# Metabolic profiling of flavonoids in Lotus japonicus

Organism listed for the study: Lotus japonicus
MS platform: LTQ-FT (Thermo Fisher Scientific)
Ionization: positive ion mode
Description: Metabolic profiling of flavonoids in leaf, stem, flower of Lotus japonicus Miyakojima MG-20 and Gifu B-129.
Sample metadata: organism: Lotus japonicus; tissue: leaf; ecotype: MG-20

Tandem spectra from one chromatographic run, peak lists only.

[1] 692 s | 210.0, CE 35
175.0 7
192.9 100
194.0 5

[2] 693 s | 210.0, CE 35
174.9 8
192.9 100
194.0 7

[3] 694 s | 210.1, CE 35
175.0 8
192.9 100
194.0 5

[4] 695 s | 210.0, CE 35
174.9 8
192.9 100
194.0 5

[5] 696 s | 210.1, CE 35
175.0 8
192.9 100
194.0 5

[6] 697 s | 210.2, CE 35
175.1 8
192.9 100
194.0 6

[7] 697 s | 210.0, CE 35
174.9 7
192.9 100
193.9 5

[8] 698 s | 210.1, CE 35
175.0 8
193.0 100
194.1 4

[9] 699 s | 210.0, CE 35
175.1 8
192.9 100
194.0 5

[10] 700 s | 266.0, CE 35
249.1 100

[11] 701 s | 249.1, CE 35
101.1 7
115.0 33
116.4 2
117.0 14
133.1 2
173.0 100
174.1 5
175.1 8
191.0 2
231.0 8

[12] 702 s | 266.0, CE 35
249.0 100

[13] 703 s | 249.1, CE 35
101.0 6
115.0 31
117.0 13
173.0 100
174.1 5
175.1 7
231.2 6

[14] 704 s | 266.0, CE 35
249.1 100

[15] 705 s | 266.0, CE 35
249.0 100

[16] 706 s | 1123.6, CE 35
863.6 2
994.5 7
995.6 4
1037.7 3
1038.7 3
1065.6 100
1066.6 59
1067.7 16
1095.6 4
1105.6 22
1106.7 15
1107.7 4

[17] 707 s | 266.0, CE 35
249.2 100

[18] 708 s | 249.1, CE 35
101.0 6
115.1 34
117.1 13
173.1 100
174.2 3
175.1 6
231.0 6

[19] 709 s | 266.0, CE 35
249.1 100

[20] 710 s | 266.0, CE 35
249.1 100

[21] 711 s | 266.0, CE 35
249.0 100

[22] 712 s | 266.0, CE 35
249.0 100

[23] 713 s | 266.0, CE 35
249.1 100

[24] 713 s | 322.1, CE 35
158.0 5
175.2 3
176.1 11
193.1 100
194.2 8
233.0 4
304.2 6

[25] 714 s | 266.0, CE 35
249.1 100

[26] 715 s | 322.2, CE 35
157.9 5
175.1 2
176.0 13
193.1 100
194.2 7
233.0 4
304.1 6

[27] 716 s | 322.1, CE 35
158.1 6
175.1 2
176.1 11
193.1 100
194.1 7
233.1 3
304.0 6

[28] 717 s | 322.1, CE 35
158.1 5
175.1 3
176.1 11
193.0 100
194.1 8
233.1 5
304.1 5

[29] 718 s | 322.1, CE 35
158.0 5
175.1 2
176.1 11
193.1 100
194.1 7
233.1 5
304.1 5

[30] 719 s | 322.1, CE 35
158.0 5
175.0 2
176.0 11
193.1 100
194.1 7
233.1 4
304.1 5

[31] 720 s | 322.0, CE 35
158.0 5
175.1 3
176.0 10
193.0 100
194.1 6
233.1 4
304.1 5

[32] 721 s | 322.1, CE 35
158.1 5
175.1 3
176.1 11
193.0 100
194.0 8
233.1 4
304.1 6

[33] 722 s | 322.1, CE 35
158.0 6
175.2 3
176.1 9
193.0 100
194.2 7
233.0 3
304.1 5

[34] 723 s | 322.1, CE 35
158.1 6
175.1 2
176.0 11
193.1 100
194.1 8
233.1 5
304.1 6

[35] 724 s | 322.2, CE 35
158.0 5
175.1 3
176.0 14
193.1 100
194.1 8
233.1 4
304.1 5

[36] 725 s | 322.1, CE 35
158.1 5
175.1 3
176.1 9
193.0 100
194.0 6
233.1 3
304.2 6

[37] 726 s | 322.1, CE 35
158.0 4
175.1 2
176.1 10
193.0 100
194.0 7
233.1 4
304.2 6

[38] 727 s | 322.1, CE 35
158.1 6
175.1 3
176.0 10
193.0 100
194.1 6
233.1 4
304.1 6

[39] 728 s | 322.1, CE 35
158.1 5
175.1 3
176.0 11
193.0 100
194.0 7
233.1 4
304.1 6

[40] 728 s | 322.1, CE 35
158.0 5
175.1 3
176.1 10
193.1 100
194.2 6
233.1 4
304.1 5
